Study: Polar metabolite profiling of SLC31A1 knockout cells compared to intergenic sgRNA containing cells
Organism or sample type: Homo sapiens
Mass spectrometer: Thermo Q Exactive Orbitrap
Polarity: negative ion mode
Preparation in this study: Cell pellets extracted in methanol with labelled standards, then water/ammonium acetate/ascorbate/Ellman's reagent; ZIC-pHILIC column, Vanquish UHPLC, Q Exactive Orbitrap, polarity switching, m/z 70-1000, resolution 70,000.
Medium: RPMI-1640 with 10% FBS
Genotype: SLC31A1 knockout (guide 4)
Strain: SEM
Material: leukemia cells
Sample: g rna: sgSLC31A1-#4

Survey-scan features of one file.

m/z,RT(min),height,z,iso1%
234.969,5.84,4.0e5,-,-
139.005,5.84,2.4e5,-,-
379.978,5.86,2.1e6,-,-
153.992,5.86,1.4e6,-,-
151.994,5.86,5.3e5,-,-
237.124,5.86,4.8e5,-,-
169.062,5.86,3.2e5,-,-
140.982,5.88,1.7e6,-,-
166.054,5.88,1.3e6,-,-
270.062,5.88,1.1e6,-,-
395.188,5.88,6.1e5,-,-
222.982,5.88,4.0e5,-,-
322.989,5.88,4.0e5,-,-
145.014,5.90,7.9e5,-,-
199.991,5.90,5.5e5,-,-
231.051,5.90,3.5e5,-,-
125.002,5.90,2.9e5,-,-
812.923,5.92,2.2e6,-,-
117.019,5.92,6.7e5,-,-
307.084,5.92,6.0e5,-,-
246.067,5.92,5.1e5,-,-
161.009,5.92,4.1e5,-,-
395.168,5.94,1.5e6,-,-
91.022,5.94,2.3e5,-,-
247.063,5.96,2.1e6,-,-
303.053,5.96,1.1e6,-,-
87.997,5.96,1.0e6,-,-
174.984,5.96,4.2e5,-,-
201.040,5.96,3.8e5,-,-
625.951,5.98,1.6e6,1,31
814.921,5.98,7.1e5,-,-
73.029,5.98,5.6e5,-,-
828.897,5.98,3.8e5,-,-
226.009,5.98,3.3e5,-,-
126.020,5.98,3.3e5,-,-
119.035,5.98,2.9e5,-,-
553.002,6.00,4.8e5,-,-
71.014,6.00,4.8e5,-,-
116.035,6.00,3.1e5,-,-
395.181,6.01,1.5e6,-,-
101.024,6.01,1.3e6,-,-
125.024,6.01,6.2e5,-,-
394.741,6.01,4.1e5,-,-
134.007,6.01,2.9e5,-,-
229.083,6.03,5.2e5,-,-
173.046,6.03,4.9e5,-,-
428.932,6.03,4.3e5,-,-
220.179,6.03,4.1e5,-,-
191.020,6.03,2.3e5,-,-
378.970,6.05,2.1e6,-,-
257.870,6.05,4.5e5,-,-
472.943,6.05,4.2e5,-,-
87.996,6.07,8.2e5,-,-
176.056,6.07,2.3e5,-,-
219.175,6.09,1.9e6,-,-
380.985,6.09,8.7e5,-,-
293.176,6.09,5.2e5,-,-
187.042,6.09,3.2e5,-,-
395.188,6.09,2.8e5,-,-
106.996,6.13,8.1e5,-,-
87.997,6.15,8.7e5,-,-
148.994,6.17,2.3e6,-,-
790.866,6.17,4.2e5,-,-
791.018,6.17,3.9e5,-,-
169.008,6.17,3.8e5,-,-
169.996,6.17,3.2e5,-,-
123.009,6.17,3.0e5,-,-
731.038,6.17,2.3e5,-,-
813.926,6.19,9.5e5,-,-
82.030,6.19,7.8e5,-,-
394.884,6.19,4.8e5,-,-
88.107,6.19,4.1e5,-,-
776.962,6.19,3.0e5,-,-
153.946,6.19,2.6e5,-,-
156.004,6.19,2.4e5,-,-
310.977,6.19,2.0e5,-,-
185.987,6.19,1.9e5,-,-
288.917,6.21,6.4e5,-,-
146.046,6.21,2.7e5,-,-
125.002,6.21,2.6e5,-,-
187.022,6.21,2.6e5,-,-
183.987,6.21,2.3e5,-,-
112.040,6.21,2.0e5,-,-
396.176,6.22,2.4e5,-,-
147.020,6.22,2.1e5,-,-
306.840,6.22,2.1e5,-,-
245.030,6.22,2.0e5,-,-
173.028,6.24,2.9e5,-,-
166.051,6.24,1.9e5,-,-
198.986,6.26,2.8e5,-,-
335.079,6.26,2.5e5,-,-
349.058,6.26,2.2e5,-,-
128.035,6.28,1.2e6,-,-
155.035,6.28,4.4e5,-,-
394.915,6.28,4.3e5,-,-
137.024,6.28,3.0e5,-,-
395.045,6.28,2.6e5,-,-
149.046,6.28,1.9e5,-,-
321.064,6.30,2.3e6,-,-
110.991,6.30,2.2e6,-,-
320.068,6.30,6.8e5,-,-
169.988,6.30,2.7e5,-,-
372.958,6.30,2.5e5,-,-
139.005,6.30,2.2e5,-,-
121.041,6.30,1.9e5,-,-
75.009,6.32,1.4e6,-,-
154.051,6.32,2.6e5,-,-
214.120,6.32,2.2e5,-,-
163.113,6.32,2.0e5,-,-
305.069,6.32,2.0e5,-,-
100.040,6.34,7.9e5,-,-
113.024,6.34,5.1e5,-,-
690.031,6.34,3.0e5,-,-
428.932,6.34,2.8e5,-,-
641.947,6.34,2.5e5,-,-
419.083,6.34,1.8e5,-,-
154.014,6.36,2.3e6,1,12
322.067,6.36,3.7e5,-,-
154.003,6.36,3.7e5,-,-
135.971,6.36,3.7e5,-,-
111.020,6.36,3.1e5,-,-
277.943,6.38,2.1e5,-,-
396.181,6.38,1.7e5,-,-
292.965,6.38,1.7e5,-,-
201.088,6.40,1.7e6,1,8
774.947,6.40,4.3e5,1,35
197.996,6.40,3.6e5,-,-
138.002,6.42,1.8e6,-,-
159.030,6.42,1.2e6,-,-
154.058,6.42,7.0e5,-,-
143.108,6.42,3.7e5,-,-
171.139,6.42,3.4e5,-,-
239.019,6.42,2.1e5,-,-
75.009,6.44,2.3e6,-,-
110.991,6.44,1.1e6,-,-
834.905,6.44,4.2e5,-,-
126.986,6.44,2.4e5,-,-
184.025,6.44,2.0e5,-,-
153.067,6.44,1.8e5,-,-
197.990,6.45,5.1e5,-,-
537.009,6.45,3.3e5,-,-
245.030,6.45,3.0e5,-,-
166.015,6.45,1.9e5,-,-
327.073,6.45,1.9e5,-,-
159.030,6.47,1.4e6,1,10
416.947,6.47,8.8e5,-,-
141.019,6.47,5.4e5,-,-
394.745,6.47,3.5e5,-,-
606.053,6.47,2.4e5,-,-
338.958,6.47,1.9e5,-,-
195.030,6.47,1.8e5,-,-
200.998,6.47,1.7e5,-,-
569.985,6.49,2.0e5,-,-
123.056,6.49,2.0e5,-,-
185.987,6.49,1.8e5,-,-
142.051,6.51,2.8e5,-,-
106.996,6.53,7.4e5,-,-
238.036,6.53,2.6e5,-,-
815.924,6.53,2.0e5,-,-
158.046,6.53,1.7e5,-,-
199.170,6.53,1.7e5,-,-
155.010,6.55,1.1e6,-,-
394.751,6.55,6.3e5,-,-
381.974,6.55,1.8e5,-,-
280.104,6.57,3.2e5,-,-
293.068,6.57,2.1e5,-,-
461.903,6.57,1.9e5,-,-
392.100,6.61,2.2e5,-,-
112.040,6.61,2.1e5,-,-
139.051,6.63,1.6e6,1,10
157.062,6.63,1.1e6,1,9
568.982,6.63,7.6e5,-,-
215.067,6.63,2.6e5,-,-
101.061,6.65,1.8e5,-,-
251.077,6.65,1.7e5,-,-
458.902,6.67,1.3e6,-,-
463.073,6.67,2.7e5,-,-
108.003,6.67,2.7e5,-,-
835.910,6.68,2.0e5,-,-
460.900,6.70,6.6e5,-,-
227.067,6.70,3.1e5,-,-
453.088,6.70,2.0e5,-,-
137.036,6.70,1.9e5,-,-
459.905,6.72,2.2e5,-,-
87.009,6.76,4.8e5,-,-
475.002,6.76,2.8e5,-,-
270.101,6.76,2.6e5,-,-
689.028,6.78,7.0e5,-,-
288.044,6.78,5.7e5,-,-
397.025,6.78,3.1e5,-,-
201.026,6.78,2.1e5,-,-
359.023,6.78,2.0e5,-,-
580.980,6.78,1.8e5,-,-
206.067,6.82,8.0e5,-,-
351.074,6.82,7.4e5,-,-
307.048,6.82,2.9e5,-,-
344.976,6.82,2.7e5,-,-
248.973,6.82,2.5e5,-,-
217.083,6.82,2.5e5,-,-
378.085,6.82,2.5e5,-,-
288.053,6.82,2.3e5,-,-
350.078,6.82,2.1e5,-,-
435.095,6.82,1.9e5,-,-
327.057,6.84,1.7e6,1,11
446.990,6.84,7.8e5,-,-
330.083,6.84,3.7e5,-,-
266.998,6.84,3.4e5,-,-
334.047,6.86,1.8e6,-,-
117.019,6.86,6.4e5,-,-
269.078,6.86,2.7e5,-,-
515.034,6.86,2.7e5,-,-
318.083,6.86,2.5e5,-,-
263.077,6.86,2.1e5,-,-
180.030,6.86,1.9e5,-,-
215.056,6.88,2.0e6,-,-
87.009,6.88,1.6e6,-,-
189.041,6.88,1.1e6,-,-
377.072,6.88,7.7e5,-,-
760.968,6.88,6.5e5,1,39
345.027,6.88,6.2e5,-,-
85.029,6.88,5.7e5,-,-
368.982,6.88,5.6e5,-,-
203.056,6.88,5.0e5,-,-
242.067,6.88,4.5e5,-,-
276.072,6.88,4.5e5,-,-
300.073,6.88,4.2e5,-,-
659.015,6.88,4.0e5,-,-
224.056,6.88,3.9e5,-,-
304.067,6.88,3.8e5,-,-
373.059,6.88,3.7e5,-,-
378.073,6.88,3.7e5,-,-
184.062,6.88,3.6e5,-,-
270.062,6.88,3.6e5,-,-
218.067,6.88,3.2e5,-,-
240.051,6.88,3.2e5,-,-
134.049,6.88,3.1e5,-,-
445.079,6.88,2.7e5,-,-
154.996,6.88,2.6e5,-,-
212.056,6.88,2.4e5,-,-
353.099,6.88,2.1e5,-,-
333.063,6.88,2.1e5,-,-
160.062,6.88,1.8e5,-,-
387.075,6.88,1.7e5,-,-
109.029,6.88,1.7e5,-,-
313.057,6.90,2.0e6,1,18
101.024,6.90,1.7e6,-,-
331.067,6.90,1.6e6,-,-
241.020,6.90,1.6e6,1,12
273.061,6.90,1.3e6,-,-
379.069,6.90,1.3e6,-,-
347.062,6.90,1.2e6,1,23
730.992,6.90,1.2e6,1,50
434.062,6.90,1.0e6,-,-
277.056,6.90,1.0e6,-,-
234.062,6.90,7.7e5,-,-
507.079,6.90,7.3e5,-,-
389.073,6.90,6.8e5,-,-
752.977,6.90,6.4e5,1,33
782.950,6.90,6.2e5,1,40
257.030,6.90,5.6e5,-,-
315.072,6.90,5.5e5,-,-
403.069,6.90,4.8e5,-,-
91.249,6.90,4.7e5,-,-
272.077,6.90,4.4e5,-,-
403.088,6.90,4.2e5,-,-
316.068,6.90,4.1e5,-,-
143.108,6.90,3.6e5,-,-
264.072,6.90,3.5e5,-,-
246.062,6.90,3.4e5,-,-
115.040,6.90,3.3e5,-,-
332.062,6.90,3.1e5,-,-
275.077,6.90,2.9e5,-,-
451.090,6.90,2.9e5,-,-
185.046,6.90,2.9e5,-,-
285.061,6.90,2.7e5,-,-
202.072,6.90,2.5e5,-,-
388.088,6.90,2.4e5,-,-
503.085,6.90,2.4e5,-,-
196.025,6.90,2.3e5,-,-
341.052,6.90,2.2e5,-,-
379.088,6.90,2.1e5,-,-
401.073,6.90,2.0e5,-,-
415.088,6.90,2.0e5,-,-
252.051,6.90,2.0e5,-,-
254.067,6.90,1.8e5,-,-
219.051,6.91,2.3e6,1,9
465.069,6.91,1.7e6,1,19
391.069,6.91,1.5e6,1,13
205.035,6.91,1.4e6,-,-
290.056,6.91,9.0e5,-,-
292.011,6.91,8.9e5,-,-
150.002,6.91,8.7e5,-,-
167.005,6.91,8.7e5,-,-
271.046,6.91,8.6e5,-,-
169.014,6.91,7.6e5,-,-
364.058,6.91,7.6e5,-,-
361.078,6.91,7.5e5,-,-
139.040,6.91,7.1e5,-,-
221.067,6.91,7.1e5,-,-
122.007,6.91,6.9e5,-,-
197.031,6.91,6.6e5,-,-
155.035,6.91,6.5e5,-,-
83.014,6.91,6.2e5,-,-
333.046,6.91,5.8e5,-,-
232.046,6.91,5.8e5,-,-
73.029,6.91,5.0e5,-,-
157.123,6.91,4.9e5,-,-
391.088,6.91,4.5e5,-,-
123.015,6.91,4.5e5,-,-
464.073,6.91,4.3e5,-,-
367.052,6.91,4.3e5,-,-
153.992,6.91,4.2e5,-,-
176.056,6.91,4.2e5,-,-
255.062,6.91,3.8e5,-,-
164.035,6.91,3.7e5,-,-
405.068,6.91,3.6e5,-,-
241.035,6.91,3.6e5,-,-
286.057,6.91,3.6e5,-,-
373.078,6.91,3.5e5,-,-
389.053,6.91,3.4e5,-,-
211.025,6.91,3.4e5,-,-
386.972,6.91,3.3e5,-,-
390.073,6.91,3.2e5,-,-
108.004,6.91,3.0e5,-,-
268.046,6.91,2.7e5,-,-
153.031,6.91,2.7e5,-,-
421.099,6.91,2.7e5,-,-
157.014,6.91,2.5e5,-,-
220.083,6.91,2.5e5,-,-
607.096,6.91,2.4e5,-,-
491.085,6.91,2.3e5,-,-
521.094,6.91,2.1e5,-,-
248.049,6.91,2.0e5,-,-
340.068,6.91,1.9e5,-,-
342.083,6.91,1.9e5,-,-
282.062,6.91,1.9e5,-,-
328.068,6.91,1.7e5,-,-
291.036,6.93,1.7e6,1,11
329.052,6.93,1.5e6,-,-
259.046,6.93,1.5e6,-,-
229.035,6.93,1.1e6,-,-
245.030,6.93,9.8e5,-,-
108.045,6.93,9.6e5,-,-
228.051,6.93,8.6e5,-,-
183.030,6.93,7.4e5,-,-
131.035,6.93,6.3e5,-,-
261.042,6.93,6.1e5,-,-
132.030,6.93,5.7e5,-,-
479.085,6.93,5.2e5,-,-
243.051,6.93,4.8e5,-,-
122.025,6.93,4.3e5,-,-
279.072,6.93,4.1e5,-,-
449.074,6.93,4.0e5,-,-
127.040,6.93,3.8e5,-,-
126.020,6.93,3.2e5,-,-
183.041,6.93,3.0e5,-,-
565.087,6.93,2.9e5,-,-
445.099,6.93,2.9e5,-,-
321.083,6.93,2.8e5,-,-
116.035,6.93,2.7e5,-,-
244.046,6.93,2.7e5,-,-
302.088,6.93,2.4e5,-,-
87.045,6.93,2.4e5,-,-
170.046,6.93,2.4e5,-,-
283.046,6.93,2.3e5,-,-
136.040,6.93,2.2e5,-,-
157.051,6.93,2.2e5,-,-
420.084,6.93,2.1e5,-,-
355.067,6.93,2.0e5,-,-
125.036,6.93,2.0e5,-,-
302.052,6.93,2.0e5,-,-
181.062,6.93,1.9e5,-,-
385.078,6.93,1.9e5,-,-
321.064,6.95,2.2e6,1,15
247.063,6.95,1.9e6,-,-
171.030,6.95,1.8e6,-,-
235.046,6.95,1.7e6,1,11
303.072,6.95,1.2e6,-,-
395.063,6.95,1.0e6,-,-
463.089,6.95,8.3e5,-,-
333.083,6.95,7.3e5,-,-
168.030,6.95,6.8e5,-,-
320.068,6.95,5.6e5,-,-
214.036,6.95,5.3e5,-,-
305.069,6.95,5.0e5,-,-
537.090,6.95,4.5e5,-,-
141.031,6.95,4.5e5,-,-
433.079,6.95,3.9e5,-,-
197.977,6.95,3.2e5,-,-
114.020,6.95,3.1e5,-,-
151.040,6.95,2.9e5,-,-
262.057,6.95,2.8e5,-,-
371.062,6.95,2.7e5,-,-
285.025,6.95,2.6e5,-,-
311.041,6.95,2.5e5,-,-
284.078,6.95,2.4e5,-,-
462.093,6.95,2.0e5,-,-
115.076,6.95,2.0e5,-,-
210.041,6.95,1.8e5,-,-
315.035,6.95,1.8e5,-,-
